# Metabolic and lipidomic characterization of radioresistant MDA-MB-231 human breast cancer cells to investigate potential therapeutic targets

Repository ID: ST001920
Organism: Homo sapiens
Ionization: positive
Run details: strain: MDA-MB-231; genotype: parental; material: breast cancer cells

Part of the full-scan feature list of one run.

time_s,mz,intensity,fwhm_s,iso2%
19,562.7,1.9e4,2,-
19,640.9,1.8e4,10,-
19,686.0,1.8e4,5,-
19,609.0,2.9e4,3,-
19,808.5,2.3e4,6,-
19,776.2,2.1e4,3,-
19,835.8,2.0e4,3,-
19,897.0,1.7e4,10,-
19,1071.9,1.7e4,4,-
19,759.6,2.9e4,5,-
19,810.5,2.5e4,9,-
19,783.6,2.2e4,6,-
19,1036.6,1.9e4,8,-
19,790.4,2.8e4,6,-
19,585.1,2.6e4,7,-
19,627.0,2.6e4,5,-
19,1041.8,1.8e4,1,-
19,1034.6,1.7e4,3,-
19,1032.7,1.7e4,1,-
19,671.1,1.7e4,3,-
19,504.6,2.3e4,6,-
19,783.4,1.9e4,5,-
19,628.0,1.9e4,2,-
19,812.2,1.6e4,3,-
19,836.6,2.0e4,5,-
19,598.0,1.8e4,2,-
19,720.0,1.6e4,1,-
19,789.3,3.3e4,1,-
19,1056.4,2.2e4,4,-
19,685.9,2.0e4,2,-
19,1043.7,1.9e4,4,-
19,537.2,1.8e4,8,-
19,586.0,1.7e4,2,-
19,763.0,1.7e4,1,-
19,562.4,1.6e4,3,-
20,1013.9,3.5e4,3,-
20,799.2,2.1e4,4,-
20,832.2,1.9e4,5,-
20,812.6,1.7e4,5,-
20,811.5,1.6e4,5,-
20,607.4,1.9e4,19,-
20,719.6,1.8e4,10,-
20,609.1,3.0e4,1,-
20,1035.5,2.3e4,21,-
20,706.6,2.2e4,2,-
20,777.4,1.8e4,9,-
20,670.3,1.7e4,1,-
20,986.1,1.7e4,13,-
20,577.2,2.2e4,2,-
20,684.1,2.0e4,5,-
20,822.7,2.0e4,10,-
20,643.1,1.8e4,7,-
20,704.8,1.7e4,1,-
20,730.5,1.6e4,4,-
20,759.5,2.5e4,1,-
20,744.5,1.8e4,5,-
20,773.7,1.7e4,1,-
20,610.2,3.2e4,2,-
20,720.2,3.1e4,1,-
20,1009.0,2.5e4,1,-
20,685.1,2.0e4,6,-
20,797.0,1.7e4,2,-
20,895.6,2.9e4,11,-
20,799.3,2.3e4,13,-
20,776.2,2.2e4,5,-
20,565.1,2.1e4,13,-
20,945.0,1.6e4,1,-
20,768.5,2.3e4,4,-
20,821.3,2.0e4,3,-
20,608.0,2.0e4,2,-
20,623.1,1.9e4,7,-
20,642.0,1.7e4,4,-
20,766.4,1.6e4,7,-
21,782.6,3.5e4,10,-
21,815.0,2.7e4,11,-
21,815.2,2.7e4,6,-
21,614.6,2.0e4,1,-
21,522.7,1.9e4,8,-
21,795.6,1.7e4,12,-
21,1035.4,2.5e4,1,-
21,532.1,2.5e4,5,-
21,564.2,2.3e4,2,-
21,730.5,2.0e4,2,-
21,813.6,1.8e4,3,-
21,763.4,1.7e4,10,-
21,1054.8,1.6e4,3,-
21,688.0,1.6e4,14,-
21,775.1,2.6e4,9,-
21,833.1,2.4e4,4,-
21,508.7,2.1e4,4,-
21,780.5,2.0e4,7,-
21,1038.9,1.6e4,2,-
21,1015.4,2.1e4,2,-
21,815.1,2.1e4,4,-
21,754.5,1.9e4,4,-
21,1169.3,1.8e4,6,-
21,817.0,3.3e4,15,-
21,585.0,2.6e4,5,-
21,826.3,2.3e4,4,-
21,598.8,2.1e4,8,-
21,823.2,2.1e4,3,-
21,782.2,2.1e4,2,-
21,606.5,2.0e4,6,-
21,1039.9,1.8e4,4,-
21,809.8,1.7e4,3,-
21,586.0,1.7e4,2,-
21,592.8,3.4e4,16,-
21,613.0,2.4e4,9,-
21,832.5,1.9e4,3,-
21,757.7,1.6e4,4,-
21,608.1,2.4e4,2,-
21,625.2,2.4e4,10,-
21,748.5,2.1e4,9,-
21,1169.2,2.0e4,10,-
21,821.1,2.5e4,9,-
21,808.5,2.1e4,5,-
21,642.2,1.9e4,13,-
21,805.9,1.6e4,3,-
21,1055.2,1.6e4,3,-
22,768.5,3.1e4,4,-
22,1036.6,2.3e4,6,-
22,944.1,2.3e4,4,-
22,607.0,2.0e4,20,-
22,896.4,2.0e4,3,-
22,598.6,1.8e4,3,-
22,813.1,1.6e4,12,-
22,1037.0,2.2e4,1,-
22,747.5,2.2e4,6,-
22,776.5,2.0e4,5,-
22,1072.4,1.8e4,13,-
22,671.2,1.7e4,8,-
22,522.5,1.7e4,7,-
22,1070.6,1.6e4,2,-
22,576.5,2.5e4,1,-
22,792.6,2.5e4,4,-
22,790.5,2.4e4,3,-
22,707.5,1.8e4,6,-
22,641.2,1.7e4,1,-
22,935.3,1.7e4,1,-
22,1033.4,1.6e4,5,-
22,595.5,2.7e4,5,-
22,609.5,2.6e4,1,-
22,585.3,2.1e4,2,-
22,836.9,1.8e4,1,-
22,796.8,1.8e4,3,-
22,1042.7,1.6e4,1,-
22,1015.5,1.6e4,2,-
22,615.0,2.3e4,6,-
22,579.8,2.3e4,6,-
22,684.4,2.0e4,1,-
22,817.6,2.0e4,1,-
22,639.2,1.8e4,11,-
22,820.5,3.5e4,9,-
22,810.5,2.8e4,6,-
22,615.0,2.1e4,7,-
22,984.8,1.8e4,2,-
22,1040.5,1.6e4,4,-
22,593.1,3.1e4,8,-
22,832.6,2.5e4,3,-
22,596.1,2.3e4,4,-
22,832.1,2.2e4,6,-
22,795.9,2.0e4,2,-
22,596.4,1.8e4,3,-
22,632.9,1.8e4,9,-
22,798.1,1.7e4,4,-
22,773.9,1.7e4,4,-
22,592.4,2.6e4,4,-
22,791.0,2.2e4,10,-
22,733.2,2.1e4,1,-
22,836.2,2.0e4,3,-
22,793.2,1.9e4,1,-
23,816.8,3.5e4,10,-
23,1014.8,2.4e4,3,-
23,814.3,2.2e4,3,-
23,564.2,2.2e4,2,-
23,537.4,1.8e4,3,-
23,576.8,2.9e4,9,-
23,577.6,2.6e4,7,-
23,703.6,2.3e4,8,-
23,789.9,2.2e4,5,-
23,806.4,2.2e4,7,-
23,1168.5,1.9e4,2,-
23,600.4,1.9e4,5,-
23,784.0,1.8e4,2,-
23,616.8,1.8e4,7,-
23,800.3,3.0e4,1,-
23,759.9,2.9e4,1,-
23,985.4,2.6e4,7,-
23,815.5,2.5e4,7,-
23,775.0,2.4e4,7,-
23,746.3,2.4e4,4,-
23,772.8,2.3e4,9,-
23,685.1,2.0e4,4,-
23,809.5,1.9e4,2,-
23,684.1,1.8e4,3,-
23,1056.1,1.8e4,3,-
23,840.4,1.8e4,9,-
23,616.8,1.7e4,1,-
23,792.2,1.6e4,3,-
23,785.2,3.3e4,4,-
